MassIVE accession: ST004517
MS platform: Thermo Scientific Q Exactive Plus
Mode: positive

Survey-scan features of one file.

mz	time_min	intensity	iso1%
122.0963	14.17	6.3e5	-
667.4785	14.17	6.2e5	81
864.6245	14.17	5.4e5	-
441.3292	14.19	3.0e6	49
686.5037	14.19	2.8e6	38
438.3421	14.19	2.3e6	25
482.3680	14.19	2.1e6	-
427.3568	14.19	1.5e6	31
614.4463	14.19	1.2e6	36
165.0908	14.19	9.0e5	-
734.4675	14.19	5.0e5	47
445.3670	14.20	3.1e6	32
182.9851	14.20	2.1e6	-
820.5981	14.20	1.6e6	38
584.4728	14.20	1.3e6	-
419.3162	14.20	1.0e6	-
492.3627	14.20	9.9e5	57
454.3414	14.20	8.4e5	44
100.1120	14.20	8.4e5	-
184.9854	14.20	7.7e5	-
128.1433	14.20	7.1e5	-
445.3262	14.20	6.5e5	59
570.4203	14.21	2.0e6	36
906.6709	14.21	1.8e6	46
577.3707	14.21	8.2e5	-
816.5660	14.21	7.3e5	42
535.3804	14.21	6.5e5	-
510.3992	14.23	3.4e6	-
776.5716	14.23	2.6e6	46
455.3337	14.23	2.6e6	29
470.3502	14.23	1.3e6	48
450.3786	14.23	1.1e6	-
646.4148	14.23	9.4e5	-
645.9661	14.23	5.1e5	-
355.2447	14.23	4.5e5	-
540.4457	14.24	2.8e6	-
453.8393	14.24	1.9e6	20
464.8304	14.24	1.3e6	49
623.4524	14.24	9.5e5	61
533.3444	14.24	9.1e5	-
448.8383	14.24	6.8e5	-
513.3675	14.24	6.3e5	57
602.3884	14.25	1.1e6	-
501.3541	14.25	7.2e5	-
97.4243	14.25	6.9e5	-
737.5002	14.25	5.9e5	-
558.4006	14.25	5.1e5	-
496.4197	14.26	4.2e6	32
526.3943	14.26	2.4e6	20
85.1002	14.26	1.4e6	-
601.4392	14.26	1.1e6	74
536.3888	14.26	1.1e6	-
702.4998	14.26	9.5e5	-
489.3178	14.26	8.3e5	-
482.4047	14.26	6.4e5	-
491.3557	14.26	5.7e5	-
89.0585	14.26	4.4e5	-
466.3285	14.28	1.4e6	31
693.4754	14.28	1.2e6	-
85.1016	14.28	6.8e5	-
97.4248	14.28	6.3e5	-
608.4280	14.28	5.2e5	91
526.3136	14.28	4.5e5	-
649.4486	14.29	2.0e6	32
788.5355	14.29	2.0e6	38
658.4733	14.29	1.2e6	-
579.4262	14.29	1.1e6	63
834.6133	14.29	9.9e5	-
441.3720	14.29	7.6e5	-
832.5972	14.29	7.4e5	41
463.8228	14.29	5.1e5	-
438.3781	14.29	4.7e5	-
452.3939	14.30	3.8e6	27
482.3681	14.30	2.9e6	22
461.3450	14.30	2.0e6	46
514.3761	14.30	1.7e6	63
605.4226	14.32	2.6e6	37
408.3680	14.32	1.6e6	-
515.3551	14.32	1.5e6	-
557.4133	14.32	1.2e6	66
514.3368	14.32	8.7e5	-
583.4410	14.32	5.8e5	-
586.4152	14.32	5.0e5	71
561.3967	14.33	3.7e6	32
492.3630	14.33	3.4e6	54
614.4466	14.33	2.5e6	-
790.5872	14.33	1.8e6	44
322.2738	14.33	1.0e6	-
539.4149	14.33	7.9e5	-
452.8316	14.33	4.8e5	-
778.4919	14.33	4.4e5	-
438.3422	14.34	2.1e6	-
228.2322	14.34	1.1e6	-
471.3288	14.36	4.2e6	26
495.3888	14.36	1.5e6	-
540.4457	14.36	6.6e5	-
734.4672	14.36	6.3e5	42
472.8280	14.36	5.5e5	-
564.4029	14.36	5.4e5	56
333.1509	14.36	5.3e5	-
385.3465	14.36	4.8e5	-
922.6656	14.36	4.7e5	-
746.5614	14.37	3.7e6	43
451.3626	14.37	3.6e6	22
341.2661	14.37	3.1e6	24
613.2991	14.37	1.5e6	33
496.4199	14.37	1.3e6	-
498.3630	14.37	9.9e5	37
542.3896	14.37	7.4e5	39
364.3419	14.37	5.7e5	-
539.5224	14.37	5.1e5	-
560.5010	14.37	4.9e5	34
427.3028	14.38	3.5e6	23
591.3171	14.38	3.2e6	36
876.6245	14.38	1.8e6	45
878.6384	14.38	1.6e6	46
408.3401	14.38	1.4e6	-
450.8150	14.38	1.2e6	39
535.3995	14.38	1.2e6	70
439.8242	14.38	1.0e6	44
690.4409	14.38	9.0e5	54
470.3114	14.38	7.4e5	-
142.1590	14.38	7.3e5	-
475.2662	14.38	6.4e5	-
450.3787	14.38	5.8e5	-
102.1277	14.38	5.4e5	-
129.9874	14.40	7.8e5	-
394.3160	14.40	6.6e5	-
520.3760	14.40	4.9e5	64
834.6140	14.41	2.3e6	49
428.8021	14.41	9.8e5	43
646.4156	14.41	9.4e5	38
417.8111	14.41	7.1e5	42
88.0757	14.41	5.2e5	-
426.3242	14.42	1.8e6	45
487.3239	14.42	6.7e5	-
602.3894	14.44	1.2e6	38
383.2768	14.44	9.3e5	-
513.3871	14.45	9.4e5	52
447.3298	14.45	4.6e5	53
443.2981	14.46	8.3e5	-
558.3634	14.48	1.3e6	34
275.2583	14.48	1.1e6	-
297.2402	14.48	1.1e6	-
751.5177	14.48	6.4e5	39
420.2146	14.48	5.2e5	-
334.2953	14.49	1.1e6	-
538.5187	14.49	1.1e6	-
656.4940	14.49	6.2e5	-
484.4722	14.49	5.4e5	-
613.2995	14.50	1.9e6	35
394.3164	14.50	1.9e6	25
707.4912	14.50	1.0e6	39
452.3579	14.50	5.2e5	29
540.4101	14.52	6.9e5	28
612.4675	14.53	9.8e5	44
470.3503	14.53	7.7e5	52
663.4647	14.54	2.1e6	40
482.8605	14.54	1.1e6	54
514.3370	14.54	1.0e6	-
846.5776	14.54	9.3e5	50
744.5460	14.54	5.4e5	45
964.7129	14.54	5.1e5	54
385.3462	14.54	5.0e5	-
493.8514	14.55	1.1e6	57
700.5199	14.55	9.9e5	36
448.3373	14.55	8.7e5	48
628.4621	14.55	7.4e5	41
652.4737	14.55	4.9e5	66
520.3762	14.55	4.5e5	-
350.2899	14.55	4.4e5	-
619.4386	14.57	2.4e6	32
311.1640	14.57	5.0e5	-
568.4416	14.58	1.6e6	31
548.2999	14.59	4.2e6	38
531.2736	14.59	2.0e6	37
656.4936	14.59	1.7e6	40
584.4363	14.59	1.2e6	30
576.3314	14.59	8.8e5	36
630.4599	14.59	5.8e5	75
575.4125	14.61	3.7e6	35
490.3658	14.61	2.2e6	56
790.5879	14.61	6.1e5	55
553.4304	14.61	6.1e5	36
452.3576	14.61	5.2e5	-
612.4675	14.63	2.7e6	33
509.4044	14.63	1.3e6	27
746.5616	14.63	1.1e6	36
492.8437	14.63	4.4e5	49
702.5357	14.65	2.4e6	40
540.4100	14.65	1.8e6	27
554.4623	14.65	6.7e5	31
465.3785	14.66	2.2e6	26
256.2635	14.66	1.8e6	-
510.4361	14.66	1.2e6	32
586.4338	14.66	9.0e5	69
608.4471	14.66	7.6e5	71
672.4889	14.66	4.8e5	-
658.5095	14.67	3.9e6	41
527.3843	14.67	1.0e6	57
455.3452	14.67	6.0e5	-
496.3839	14.69	2.0e6	25
628.4627	14.69	7.2e5	34
478.8282	14.69	6.4e5	49
619.4388	14.69	6.2e5	-
521.3841	14.69	5.9e5	61
421.3523	14.70	2.4e6	24
466.4101	14.70	1.1e6	24
467.8374	14.70	5.8e5	53
529.3710	14.70	5.6e5	-
584.4367	14.71	1.1e6	40
934.6665	14.71	1.1e6	49
499.3714	14.71	9.7e5	54
476.3506	14.73	2.2e6	51
452.3582	14.73	1.7e6	29
485.3447	14.73	1.5e6	26
564.4212	14.73	8.7e5	64
804.6041	14.73	5.4e5	49
477.3581	14.74	1.8e6	47
540.4104	14.74	1.8e6	29
475.3428	14.74	7.7e5	61
626.4264	14.74	6.9e5	-
399.3083	14.75	2.0e6	24
377.3263	14.75	1.9e6	19
455.3456	14.77	1.5e6	49
441.3189	14.77	1.2e6	28
496.3847	14.78	2.8e6	24
439.3576	14.79	2.3e6	36
464.3585	14.79	5.4e5	-
904.6203	14.79	4.6e5	49
282.2795	14.81	8.4e5	18
848.6308	14.81	5.7e5	42
452.3584	14.82	1.8e6	25
392.3373	14.82	8.6e5	22
323.2584	14.82	6.5e5	-
804.6042	14.83	8.6e5	47
457.3678	14.84	7.2e5	32
760.5778	14.86	1.4e6	41
353.2664	14.86	5.0e5	-
333.3001	14.88	1.8e6	21
350.3267	14.88	1.4e6	20
355.2820	14.88	6.7e5	22
316.2849	14.89	2.4e6	18
716.5516	14.90	2.7e6	40
270.2793	14.93	1.1e6	17
672.5255	14.94	3.9e6	36
519.3871	14.94	1.5e6	59
537.2858	14.94	7.6e5	38
522.8724	14.95	7.6e5	53
511.8816	14.95	5.6e5	54
297.2791	14.96	7.3e5	-
633.4547	14.97	5.6e5	36
659.4812	14.97	4.9e5	54
589.4283	14.99	1.2e6	35
556.4056	14.99	8.3e5	60
626.4833	14.99	5.9e5	33
505.3712	15.01	3.9e6	53
554.4261	15.01	4.5e5	31
504.3635	15.02	9.8e5	64
582.4574	15.02	7.1e5	33
545.4021	15.03	1.8e6	31
507.8490	15.03	6.6e5	56
226.1803	15.03	5.9e5	-
637.4683	15.03	4.5e5	-
144.9822	15.05	2.3e6	-
615.4552	15.05	6.2e5	65
510.3999	15.05	6.1e5	27
541.3819	15.05	4.9e5	51
538.4311	15.06	1.1e6	30
501.3760	15.07	2.4e6	27
698.4987	15.07	8.8e5	45
490.3481	15.07	5.8e5	59
593.4419	15.07	5.1e5	71
494.4051	15.08	7.1e5	29
593.2756	15.10	2.0e6	38
457.3501	15.12	1.2e6	27
450.3794	15.15	5.4e5	26
571.4291	15.18	4.7e5	66
328.3213	15.20	7.9e5	24
308.2951	15.20	7.6e5	24
556.5301	15.23	8.6e5	34
512.5037	15.26	2.2e6	34
406.3294	15.26	1.5e6	24
408.3686	15.26	9.5e5	23
427.3573	15.27	1.8e6	29
384.3473	15.27	1.6e6	25
485.3602	15.27	1.6e6	32
445.3678	15.27	8.5e5	30
338.3418	15.27	5.5e5	21
549.4154	15.31	2.2e6	59
534.3921	15.31	1.8e6	57
548.4080	15.31	7.8e5	57
533.3846	15.31	7.4e5	57
519.3690	15.31	5.3e5	52
686.5412	15.32	6.9e5	39
642.5153	15.35	1.0e6	37
593.2760	15.37	6.0e5	38
144.9822	15.38	7.1e5	-
598.4889	15.40	1.2e6	35
554.4628	15.43	2.6e6	33
144.9822	15.47	7.0e5	-
510.4366	15.50	7.5e5	30
563.4132	15.59	4.7e5	55
124.0869	15.60	1.7e6	-
680.4805	15.64	4.6e5	46
563.4136	15.68	6.6e5	62
578.4369	15.73	6.7e5	58
284.2951	15.75	1.0e6	19
124.0869	16.24	1.3e6	-
124.0870	16.32	6.6e5	-
124.0871	16.54	5.2e5	-
144.9823	16.91	5.6e5	-
144.9823	17.07	4.7e5	-
144.9823	17.15	4.9e5	-
670.4682	17.18	4.8e5	43
144.9823	17.20	6.5e5	-
144.9823	17.36	7.2e5	-
144.9823	17.45	6.3e5	-
124.0869	17.58	1.4e6	-
144.9822	17.60	6.9e5	-
144.9823	17.67	9.3e5	-
144.9823	17.71	8.0e5	-
146.9804	17.78	4.3e5	-
144.9822	17.82	9.6e5	-
144.9822	17.93	1.2e6	-
146.9804	17.93	5.3e5	-
123.0804	17.99	1.6e6	-
90.9766	18.00	6.0e5	-
122.0964	18.02	3.7e6	-
110.0201	18.04	1.6e6	-
80.9481	18.04	1.4e6	-
216.9230	18.05	4.2e6	-
265.9627	18.05	2.9e6	-
129.9876	18.05	2.5e6	-
194.1177	18.05	1.3e6	-
90.0914	18.05	1.2e6	-
128.1070	18.05	1.0e6	-
104.0706	18.05	7.5e5	-
87.0442	18.05	6.8e5	-
540.5348	18.05	6.3e5	40
82.9452	18.05	6.0e5	-
333.9500	18.05	5.3e5	-
197.9751	18.05	5.2e5	-
156.1385	18.05	4.8e5	-
102.1277	18.06	4.2e6	-
158.9642	18.06	4.2e6	-
362.9264	18.06	4.0e6	-
224.1283	18.06	2.5e6	14
86.0602	18.06	1.7e6	-
274.2741	18.06	1.5e6	-
140.0681	18.06	1.2e6	-
238.9074	18.06	1.2e6	-
138.0913	18.06	6.3e5	-
108.0808	18.06	5.8e5	-
139.0502	18.06	5.4e5	-
103.9555	18.06	4.9e5	-
121.0397	18.06	4.8e5	-
222.1126	18.06	4.5e5	-
98.0135	18.08	3.0e6	-
110.5213	18.08	2.1e6	-
181.9882	18.08	1.6e6	-
140.9956	18.08	8.7e5	-
143.9589	18.08	7.2e5	-
94.0450	18.08	6.3e5	-
209.9460	18.08	5.2e5	-
141.9585	18.09	3.8e6	-
207.0175	18.09	3.0e6	6
163.9905	18.09	2.9e6	5
90.5068	18.09	2.9e6	-
111.5218	18.09	2.8e6	-
205.0171	18.09	2.8e6	-
223.9882	18.09	2.4e6	-
120.0254	18.09	2.3e6	-
109.0223	18.09	2.2e6	-
113.0166	18.09	2.1e6	-
138.9952	18.09	2.1e6	-
108.5174	18.09	2.0e6	-
97.5143	18.09	1.9e6	-
99.0136	18.09	1.8e6	-
97.9687	18.09	1.4e6	-
91.5045	18.09	1.3e6	-
90.5258	18.09	1.0e6	-
112.5195	18.09	1.0e6	-
153.9933	18.09	9.4e5	-
131.5334	18.09	9.3e5	-
109.5152	18.09	8.4e5	-
158.9860	18.09	8.2e5	-
181.0144	18.09	7.6e5	-
102.0338	18.09	7.4e5	-
100.0138	18.09	7.3e5	-
111.5191	18.09	7.2e5	-
143.9808	18.09	7.2e5	-
140.9615	18.09	6.8e5	-
152.9948	18.09	6.5e5	-
101.5086	18.09	6.0e5	-
195.9932	18.09	6.0e5	-
167.9863	18.09	5.9e5	-
110.5185	18.09	5.6e5	-
137.9873	18.09	5.5e5	-
99.0121	18.09	5.0e5	-
